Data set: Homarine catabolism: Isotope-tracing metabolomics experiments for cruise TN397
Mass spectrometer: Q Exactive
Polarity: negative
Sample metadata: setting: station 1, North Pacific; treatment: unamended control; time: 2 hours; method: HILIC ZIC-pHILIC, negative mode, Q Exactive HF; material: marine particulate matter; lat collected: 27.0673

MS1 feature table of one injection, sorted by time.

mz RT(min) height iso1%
133.0592 21.40 1.1e5 -
158.0465 21.40 1.0e5 -
84.0209 21.40 4.2e4 -
139.0505 21.42 1.7e5 -
192.0775 21.42 3.9e4 -
102.0550 21.45 5.7e4 -
208.9496 21.45 5.2e4 -
61.0088 21.48 1.3e5 -
116.0344 21.48 8.2e4 -
156.9425 21.48 4.6e4 -
228.0699 21.50 6.1e4 -
61.1154 21.51 2.3e5 -
129.0297 21.53 1.1e5 -
241.0846 21.53 5.3e4 -
218.1049 21.53 3.9e4 -
119.0480 21.53 3.9e4 -
164.0652 21.54 6.1e4 -
148.0620 21.54 5.8e4 -
112.9845 21.54 4.4e4 -
93.0192 21.57 4.2e4 -
103.0291 21.57 4.1e4 -
133.0398 21.59 2.0e5 -
167.0569 21.59 7.2e4 -
222.9298 21.59 5.3e4 -
164.0572 21.59 4.8e4 -
122.0239 21.59 4.6e4 -
124.0590 21.59 4.4e4 -
61.0088 21.60 1.5e5 -
214.0812 21.60 1.0e5 -
109.0034 21.60 4.5e4 -
207.9533 21.60 4.4e4 -
94.0400 21.63 1.0e5 -
96.0193 21.63 8.0e4 -
61.0033 21.63 7.7e4 -
226.0734 21.63 5.1e4 -
84.0444 21.63 4.7e4 -
107.0604 21.67 4.1e4 -
218.0681 21.68 4.2e4 -
205.1596 21.70 4.7e4 -
194.0568 21.71 4.8e4 -
102.0186 21.73 5.3e4 -
131.0435 21.73 4.7e4 -
172.0703 21.73 4.0e4 -
99.0078 21.74 4.0e4 -
263.9121 21.74 3.9e4 -
182.0468 21.76 4.0e4 -
124.0384 21.76 3.8e4 -
132.0195 21.79 9.6e4 -
232.0839 21.79 5.2e4 -
176.0654 21.79 5.2e4 -
93.0196 21.79 5.0e4 -
199.0735 21.79 4.5e4 -
139.0141 21.79 4.3e4 -
61.0022 21.81 1.3e5 -
96.0318 21.81 5.5e4 -
113.0346 21.82 2.6e5 -
146.0464 21.82 6.3e4 -
122.0239 21.82 5.1e4 -
181.0726 21.82 4.2e4 -
112.0507 21.84 6.8e4 -
207.9531 21.84 4.9e4 -
220.0839 21.84 4.8e4 -
69.0164 21.84 4.5e4 -
114.0187 21.85 1.8e5 -
61.0271 21.85 1.0e5 -
185.0464 21.85 6.8e4 -
92.9589 21.85 6.0e4 -
249.9705 21.87 6.2e4 -
179.0570 21.88 1.1e5 -
108.0323 21.88 4.5e4 -
163.0700 21.88 4.3e4 -
208.9498 21.90 8.1e4 -
61.0272 21.90 7.3e4 -
118.0037 21.90 6.0e4 -
109.9410 21.90 5.8e4 -
218.0682 21.90 5.1e4 -
243.1001 21.90 4.1e4 -
61.0174 21.91 3.0e5 -
191.0934 21.91 8.2e4 -
124.0395 21.91 5.7e4 -
190.0618 21.91 5.3e4 -
162.0303 21.93 7.3e4 -
99.0554 21.93 5.6e4 -
137.0711 21.93 4.9e4 -
241.0846 21.93 4.7e4 -
219.0886 21.93 4.6e4 -
151.0392 21.94 4.5e4 -
200.0575 21.96 9.3e4 -
183.0672 21.96 8.9e4 -
222.9297 21.96 4.5e4 -
170.0467 21.96 4.5e4 -
232.0838 21.96 4.3e4 -
158.0547 21.96 4.3e4 -
154.0615 21.98 1.1e5 -
103.0292 21.98 6.0e4 -
217.0728 21.98 5.8e4 -
205.1596 21.98 5.3e4 -
88.0394 21.98 4.9e4 -
61.0045 22.01 7.8e4 -
126.0187 22.01 5.6e4 -
211.0735 22.01 4.6e4 -
206.0681 22.01 3.9e4 -
117.0201 22.07 1.1e5 -
61.0085 22.07 1.1e5 -
136.0144 22.07 7.1e4 -
146.0465 22.07 6.3e4 -
199.0622 22.07 6.1e4 -
182.0566 22.07 5.7e4 -
240.0891 22.07 5.0e4 -
99.0077 22.07 4.7e4 -
153.0662 22.07 4.4e4 -
132.0388 22.07 4.3e4 -
77.0134 22.07 4.0e4 -
113.0346 22.08 2.0e5 -
166.0616 22.08 2.0e5 -
160.0509 22.08 1.9e5 -
146.0352 22.08 1.9e5 -
140.0457 22.08 1.8e5 -
123.0191 22.08 1.6e5 -
94.0036 22.08 1.6e5 -
134.0715 22.08 1.4e5 -
112.9982 22.08 1.4e5 -
153.0298 22.08 7.2e4 -
84.0444 22.08 4.9e4 -
61.0360 22.10 9.5e4 -
188.0938 22.10 4.3e4 -
196.0626 22.12 6.3e4 -
178.0729 22.12 5.2e4 -
83.0434 22.13 4.1e4 -
207.9533 22.15 3.9e4 -
208.9498 22.18 5.3e4 -
117.0183 22.22 1.0e5 -
157.0115 22.22 5.8e4 -
92.0131 22.22 4.6e4 -
164.9389 22.22 4.3e4 -
109.0033 22.24 6.1e4 -
190.0618 22.24 6.0e4 -
181.0727 22.24 4.2e4 -
122.0714 22.25 5.5e4 -
230.1048 22.25 5.2e4 -
132.0389 22.25 4.3e4 -
272.9243 22.25 4.3e4 -
61.0271 22.27 9.4e4 -
66.0166 22.27 6.4e4 -
203.0572 22.27 6.2e4 -
141.0661 22.27 6.0e4 -
83.0321 22.27 6.0e4 -
135.0385 22.27 5.7e4 -
232.0843 22.27 5.4e4 -
69.0164 22.27 5.2e4 -
219.0886 22.27 4.7e4 -
143.0706 22.29 5.0e4 -
199.1702 22.29 4.4e4 -
116.0788 22.29 4.2e4 -
131.0435 22.30 4.3e4 -
158.0159 22.30 4.3e4 -
110.0369 22.32 4.7e4 -
61.0089 22.33 1.3e5 -
283.2646 22.33 4.3e4 -
249.9705 22.35 6.1e4 -
88.0394 22.35 4.9e4 -
227.0575 22.36 7.2e4 -
103.0292 22.41 4.5e4 -
99.0077 22.41 4.4e4 -
119.0480 22.41 4.0e4 -
192.0776 22.42 5.0e4 -
83.0321 22.42 4.8e4 -
220.0838 22.42 4.0e4 -
214.0801 22.46 8.0e4 -
82.9599 22.47 5.0e4 -
226.8944 22.47 4.0e4 -
61.9969 22.49 4.2e5 -
61.0045 22.50 7.4e4 -
272.9246 22.50 3.8e4 -
123.0191 22.52 1.5e5 -
168.0409 22.52 4.4e4 -
108.0445 22.53 8.7e4 -
118.0037 22.53 5.6e4 -
68.0243 22.53 4.8e4 -
205.1595 22.53 4.3e4 -
207.9530 22.53 3.8e4 -
167.0569 22.55 5.6e4 -
69.0163 22.55 5.4e4 -
146.0464 22.55 4.6e4 -
115.0059 22.55 4.6e4 -
256.9467 22.55 3.8e4 -
82.9599 22.56 5.8e4 -
102.0186 22.56 4.4e4 -
199.1702 22.58 6.1e4 -
136.0143 22.58 5.5e4 -
107.0492 22.58 4.9e4 -
84.0444 22.58 4.8e4 -
226.0737 22.58 3.9e4 -
168.0773 22.60 5.2e4 -
230.1049 22.60 4.8e4 -
155.0356 22.60 4.3e4 -
241.0844 22.60 4.2e4 -
103.0139 22.60 4.1e4 -
88.0394 22.60 4.0e4 -
177.0413 22.61 7.3e4 -
61.0368 22.61 5.8e4 -
112.0507 22.61 4.7e4 -
176.0572 22.63 8.1e4 -
149.0349 22.63 7.9e4 -
148.0621 22.63 6.8e4 -
146.0545 22.63 6.6e4 -
93.0196 22.63 5.4e4 -
225.0892 22.63 5.3e4 -
144.0195 22.63 4.8e4 -
180.0409 22.63 4.8e4 -
181.0726 22.63 4.7e4 -
218.0682 22.63 4.2e4 -
131.0435 22.63 4.1e4 -
232.0839 22.63 4.0e4 -
61.0012 22.64 3.7e5 -
207.0885 22.64 5.1e4 -
99.0189 22.66 3.9e5 -
164.0653 22.66 5.4e4 -
255.1003 22.66 4.5e4 -
229.0844 22.66 4.5e4 -
156.0408 22.66 4.3e4 -
188.0938 22.66 4.1e4 -
61.0046 22.67 1.1e5 -
110.0369 22.67 4.4e4 -
87.0189 22.72 1.4e5 -
92.9589 22.74 4.1e4 -
192.0775 22.74 4.1e4 -
61.0175 22.75 3.6e5 -
211.9119 22.77 4.9e4 -
137.0541 22.81 6.5e4 -
169.0514 22.81 5.6e4 -
199.0623 22.81 5.5e4 -
156.0407 22.81 4.6e4 -
174.9406 22.81 3.9e4 -
61.1153 22.83 1.9e5 -
117.0199 22.83 8.3e4 -
214.0810 22.86 6.5e4 -
190.0618 22.86 5.6e4 -
127.0140 22.86 5.4e4 -
68.0243 22.86 4.4e4 -
89.9798 22.86 4.2e4 -
167.0569 22.86 3.9e4 -
109.9410 22.89 5.0e4 -
61.0431 22.89 4.8e4 -
102.0186 22.91 4.1e4 -
131.9907 22.92 3.8e4 -
91.0210 22.95 3.0e5 -
188.9540 22.95 3.8e4 -
61.0087 22.97 9.1e4 -
116.0789 22.97 4.7e4 -
142.0403 22.97 3.8e4 -
61.9968 22.98 4.2e5 -
61.0017 23.00 2.9e5 -
138.9136 23.05 4.2e4 -
61.9968 23.08 3.5e5 -
149.0542 23.08 3.9e4 -
123.0303 23.09 3.9e4 -
122.0349 23.12 3.7e5 -
76.9869 23.12 2.3e5 -
68.0243 23.12 4.9e4 -
208.9497 23.14 6.0e4 -
61.0174 23.17 2.5e5 -
61.9982 23.19 1.0e5 -
61.0049 23.22 4.7e4 -
61.0369 23.22 4.7e4 -
92.0495 23.25 1.2e5 -
214.0803 23.25 7.7e4 -
263.9122 23.25 5.5e4 -
117.9277 23.25 3.9e4 -
61.0021 23.26 1.8e5 -
92.9663 23.29 3.8e4 -
207.9531 23.36 5.3e4 -
165.0776 23.36 4.3e4 -
143.0706 23.37 4.3e4 -
264.9431 23.39 4.0e4 -
174.9406 23.40 4.8e4 -
87.0189 23.42 1.5e5 -
92.0131 23.42 4.9e4 -
61.0174 23.43 3.7e5 -
151.0393 23.43 5.0e4 -
117.9278 23.47 4.4e4 -
61.0019 23.50 1.1e5 -
135.9819 23.50 5.1e4 -
68.0243 23.54 4.9e4 -
61.0270 23.56 7.9e4 -
107.0372 23.56 4.2e4 -
115.0293 23.57 4.5e4 -
256.9469 23.62 4.0e4 -
131.9907 23.64 4.4e4 -
113.0234 23.65 4.0e4 -
194.0567 23.67 4.8e4 -
117.0033 23.68 4.1e4 -
117.0449 23.68 3.8e4 -
61.0175 23.70 3.7e5 -
94.9920 23.70 2.6e5 -
164.0823 23.70 4.6e4 -
199.0621 23.70 4.2e4 -
124.0477 23.70 4.1e4 -
124.0031 23.70 4.0e4 -
121.0286 23.71 2.7e5 -
92.0495 23.71 1.3e5 -
126.0300 23.71 1.1e5 -
61.0043 23.73 7.8e4 -
227.0575 23.73 4.7e4 -
168.0773 23.74 5.2e4 -
144.0295 23.74 4.3e4 -
218.0681 23.74 4.2e4 -
108.0193 23.77 4.1e5 -
200.0576 23.77 3.9e4 -
61.0015 23.79 2.7e5 -
174.9406 23.79 5.2e4 -
156.9078 23.79 4.3e4 -
195.0522 23.81 4.7e4 -
100.9982 23.81 4.0e4 -
115.0292 23.81 3.9e4 -
88.0029 23.82 1.8e5 -
61.0088 23.82 1.2e5 -
121.0398 23.84 4.0e5 -
219.0886 23.84 4.0e4 -
61.0360 23.85 1.3e5 -
160.0622 23.85 5.7e4 -
111.9880 23.90 5.5e4 -
99.9880 23.90 4.2e4 -
87.0269 23.90 4.0e4 -
130.0136 23.90 4.0e4 -
109.0146 23.91 4.2e4 -
228.0700 23.93 5.0e4 -
142.0614 23.93 4.2e4 -
147.0556 23.94 4.7e4 -
106.0160 23.94 4.6e4 -
117.0448 23.94 4.4e4 -
165.0493 23.94 3.9e4 -
105.0448 23.98 4.2e5 -
117.0200 23.98 6.0e4 -
209.0679 23.98 5.3e4 -
135.0384 23.98 5.0e4 -
146.0545 23.98 4.2e4 -
163.0505 23.99 4.9e4 -
123.0078 24.01 5.0e4 -
152.0345 24.01 4.3e4 -
61.0175 24.04 3.2e5 -
143.0705 24.04 5.2e4 -
169.0613 24.04 5.1e4 -
164.0653 24.04 3.8e4 -
61.0271 24.05 9.6e4 -
108.0444 24.07 6.5e4 -
220.0838 24.07 4.0e4 -
128.0344 24.08 1.3e5 -
95.0604 24.08 5.0e4 -
192.0775 24.08 4.9e4 -
96.9764 24.08 4.5e4 -
181.0727 24.10 5.5e4 -
84.0207 24.10 4.8e4 -
124.0541 24.10 4.0e4 -
140.0345 24.11 6.4e4 -
106.0160 24.11 5.3e4 -
173.0827 24.11 4.5e4 -
94.0287 24.13 3.4e5 -
61.1153 24.13 2.2e5 -
61.0431 24.13 5.4e4 -
83.0002 24.13 4.9e4 -
248.9663 24.13 4.6e4 -
218.0683 24.13 4.5e4 -
139.0617 24.13 4.5e4 -
108.0386 24.13 4.3e4 -
153.0411 24.15 4.5e4 -
111.0078 24.15 4.4e4 -
162.0779 24.15 4.3e4 -
87.0270 24.16 5.4e4 -
172.0510 24.18 7.3e4 -
125.0711 24.18 5.4e4 -
117.0448 24.18 4.2e4 -
230.0684 24.18 3.8e4 -
61.0364 24.19 6.6e4 -
103.0026 24.19 5.2e4 -
232.0841 24.19 5.2e4 -
104.0343 24.19 4.6e4 -
200.0576 24.21 4.6e4 -
132.0293 24.21 4.0e4 -
117.0033 24.22 5.8e4 -
192.0775 24.24 5.7e4 -
82.0161 24.24 4.5e4 -
226.8944 24.24 4.2e4 -
207.9530 24.27 4.8e4 -
159.0404 24.27 4.4e4 -
119.0353 24.27 4.3e4 -
164.0823 24.28 5.6e4 -
61.0044 24.28 5.5e4 -
61.0088 24.30 1.7e5 -
173.0827 24.30 6.0e4 -
143.1070 24.31 2.5e5 -
61.0175 24.33 2.3e5 -
114.0299 24.33 4.8e4 -
112.0142 24.35 9.3e4 -
142.0402 24.35 6.2e4 -
172.0068 24.35 4.3e4 -
198.0226 24.35 3.9e4 -
116.0244 24.36 1.9e5 -
96.0193 24.36 1.3e5 -
159.0305 24.36 8.5e4 -
